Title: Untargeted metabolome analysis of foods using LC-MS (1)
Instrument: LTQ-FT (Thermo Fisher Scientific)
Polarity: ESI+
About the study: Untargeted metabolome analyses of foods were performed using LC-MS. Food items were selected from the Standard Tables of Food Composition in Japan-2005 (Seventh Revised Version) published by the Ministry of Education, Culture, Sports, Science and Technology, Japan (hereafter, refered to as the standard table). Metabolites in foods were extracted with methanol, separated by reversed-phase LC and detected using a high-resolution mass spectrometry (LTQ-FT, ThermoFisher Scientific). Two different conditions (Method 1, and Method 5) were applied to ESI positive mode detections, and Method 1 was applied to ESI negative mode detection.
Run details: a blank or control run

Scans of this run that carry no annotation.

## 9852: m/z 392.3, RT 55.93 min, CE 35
148.9 (47), 150.0 (28), 175.1 (16), 196.9 (15), 199.2 (10), 231.6 (11), 251.8 (15), 261.2 (23), 279.0 (100), 280.1 (23), 343.1 (98), 355.8 (26), 357.4 (6), 375.4 (19)

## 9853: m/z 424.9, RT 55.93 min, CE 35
151.0 (30), 160.7 (19), 249.4 (8), 269.1 (7), 279.2 (10), 297.1 (34), 306.1 (8), 309.2 (13), 321.1 (33), 327.1 (8), 329.2 (8), 331.4 (43), 369.5 (30), 390.0 (33), 394.4 (9), 403.8 (37), 406.2 (15), 407.1 (100)

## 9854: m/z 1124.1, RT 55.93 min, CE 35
880.0 (41), 1105.5 (32), 1106.5 (100), 1118.0 (7)

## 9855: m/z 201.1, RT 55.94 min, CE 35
77.0 (5), 95.1 (1), 118.8 (3), 123.0 (11), 141.2 (2), 154.8 (3), 159.3 (2), 160.0 (7), 173.1 (3), 183.1 (100), 185.9 (1)

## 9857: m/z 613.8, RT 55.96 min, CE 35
353.2 (40), 399.2 (10), 429.2 (37), 454.9 (39), 458.0 (37), 482.9 (13), 525.5 (24), 541.1 (29), 550.7 (28), 555.4 (39), 577.1 (37), 578.1 (35), 595.3 (100), 596.3 (94), 607.1 (39), 613.9 (43)

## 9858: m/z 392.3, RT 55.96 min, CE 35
122.1 (13), 138.8 (17), 144.9 (7), 149.0 (100), 150.0 (56), 150.9 (9), 156.2 (6), 166.9 (37), 196.2 (4), 207.1 (18), 217.1 (7), 225.4 (7), 226.1 (15), 227.3 (7), 233.4 (34), 241.1 (12), 260.4 (25), 261.4 (42), 277.3 (21), 279.1 (69), 279.9 (82), 285.2 (21), 304.1 (9), 315.4 (4), 316.2 (6), 325.0 (15), 342.5 (42), 343.3 (58), 350.6 (9), 351.2 (23), 357.0 (16), 372.4 (42), 374.2 (56), 375.2 (32)

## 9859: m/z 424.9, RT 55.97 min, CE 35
132.9 (9), 192.1 (15), 193.2 (14), 205.0 (8), 209.3 (18), 253.3 (10), 262.1 (9), 292.1 (25), 297.2 (10), 309.6 (16), 310.3 (17), 317.1 (14), 327.0 (10), 329.4 (10), 339.3 (6), 341.2 (15), 342.0 (18), 364.4 (50), 369.3 (14), 383.6 (18), 389.1 (6), 392.4 (11), 393.4 (14), 396.5 (13), 406.3 (100), 407.3 (50)

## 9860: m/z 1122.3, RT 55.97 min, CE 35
558.0 (4), 678.4 (9), 778.2 (6), 858.1 (13), 879.0 (4), 890.2 (4), 990.2 (100), 991.2 (8)

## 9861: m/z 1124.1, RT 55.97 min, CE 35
745.4 (100)

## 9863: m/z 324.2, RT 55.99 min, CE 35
212.2 (2), 268.1 (100)

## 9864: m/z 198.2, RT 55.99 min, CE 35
66.9 (5), 69.0 (63), 71.0 (26), 72.5 (8), 78.9 (32), 81.1 (39), 83.0 (75), 84.9 (4), 87.8 (7), 93.0 (100), 94.9 (90), 96.1 (22), 97.1 (99), 100.0 (11), 106.9 (59), 109.1 (16), 110.0 (7), 111.0 (95), 114.1 (64), 121.1 (62), 124.2 (18), 128.1 (40), 135.3 (20), 138.1 (5), 140.1 (9), 141.9 (18), 152.0 (12), 154.2 (15), 156.2 (10), 163.3 (8), 170.0 (21), 180.2 (28)

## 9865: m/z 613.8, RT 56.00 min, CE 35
191.3 (21), 295.4 (32), 415.3 (26), 467.5 (25), 473.0 (17), 489.0 (38), 577.0 (100), 595.2 (44)

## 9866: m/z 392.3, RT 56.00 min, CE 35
130.8 (18), 133.2 (18), 135.2 (16), 141.1 (42), 149.0 (100), 150.1 (45), 150.9 (10), 167.0 (19), 167.9 (27), 185.2 (9), 187.3 (13), 203.3 (14), 219.3 (11), 225.1 (28), 247.3 (8), 261.9 (25), 279.0 (73), 279.9 (40), 290.4 (7), 302.2 (28), 304.0 (88), 311.2 (15), 324.5 (17), 328.7 (10), 331.4 (18), 339.3 (26), 342.9 (42), 348.0 (53), 357.2 (33), 360.7 (11), 374.2 (97), 375.0 (28)

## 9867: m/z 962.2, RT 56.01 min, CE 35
661.6 (100)

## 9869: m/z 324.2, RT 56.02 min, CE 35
212.2 (3), 268.2 (100)

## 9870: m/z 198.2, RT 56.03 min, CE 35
67.0 (3), 69.0 (35), 72.1 (13), 74.0 (15), 79.0 (11), 81.0 (24), 81.9 (9), 82.9 (61), 84.0 (5), 85.8 (18), 92.9 (11), 94.9 (56), 95.7 (6), 97.0 (100), 98.0 (9), 100.0 (28), 107.0 (67), 110.1 (3), 111.0 (34), 114.0 (30), 120.9 (44), 123.8 (3), 128.1 (30), 139.0 (11), 156.2 (5), 157.0 (17), 163.0 (41), 170.1 (28), 180.1 (41), 181.2 (19), 189.1 (37), 198.2 (18)

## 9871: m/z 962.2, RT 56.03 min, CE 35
680.9 (50), 911.2 (100)

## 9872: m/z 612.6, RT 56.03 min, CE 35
341.5 (29), 376.5 (37), 401.1 (54), 419.9 (100), 509.9 (44), 595.3 (20)

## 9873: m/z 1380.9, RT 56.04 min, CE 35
467.8 (100), 732.2 (40)

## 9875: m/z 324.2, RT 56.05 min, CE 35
212.0 (3), 268.1 (100)

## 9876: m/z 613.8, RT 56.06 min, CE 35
567.0 (34), 568.3 (92), 577.4 (76), 586.4 (58), 595.4 (58), 596.9 (84), 605.0 (100)

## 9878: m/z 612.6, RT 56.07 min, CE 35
221.7 (21), 227.1 (20), 341.1 (22), 365.3 (17), 452.6 (36), 464.2 (9), 480.4 (10), 486.0 (8), 498.0 (21), 499.2 (39), 516.1 (17), 537.6 (44), 543.6 (17), 566.0 (7), 567.6 (25), 568.7 (27), 571.5 (12), 577.4 (15), 581.5 (14), 595.2 (100), 595.9 (17), 602.9 (38)

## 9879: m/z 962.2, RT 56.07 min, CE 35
741.0 (65), 848.1 (35), 939.5 (100), 949.1 (84)

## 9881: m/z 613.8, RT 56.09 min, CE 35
281.5 (40), 283.4 (65), 315.2 (50), 383.6 (43), 389.6 (48), 507.3 (24), 529.3 (36), 539.0 (21), 567.6 (18), 568.3 (100), 595.2 (64), 596.7 (24)

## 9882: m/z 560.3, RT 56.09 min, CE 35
239.3 (56), 367.2 (33), 385.5 (63), 524.4 (100), 542.5 (79)

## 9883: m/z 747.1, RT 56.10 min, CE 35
707.8 (82), 728.9 (97), 747.3 (100)

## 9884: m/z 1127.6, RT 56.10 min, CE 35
520.6 (18), 939.3 (100)

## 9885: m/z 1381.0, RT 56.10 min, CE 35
446.0 (100)

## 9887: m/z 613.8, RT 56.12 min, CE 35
545.7 (27), 567.0 (7), 605.7 (100)

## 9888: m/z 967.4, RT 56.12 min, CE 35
408.4 (100)
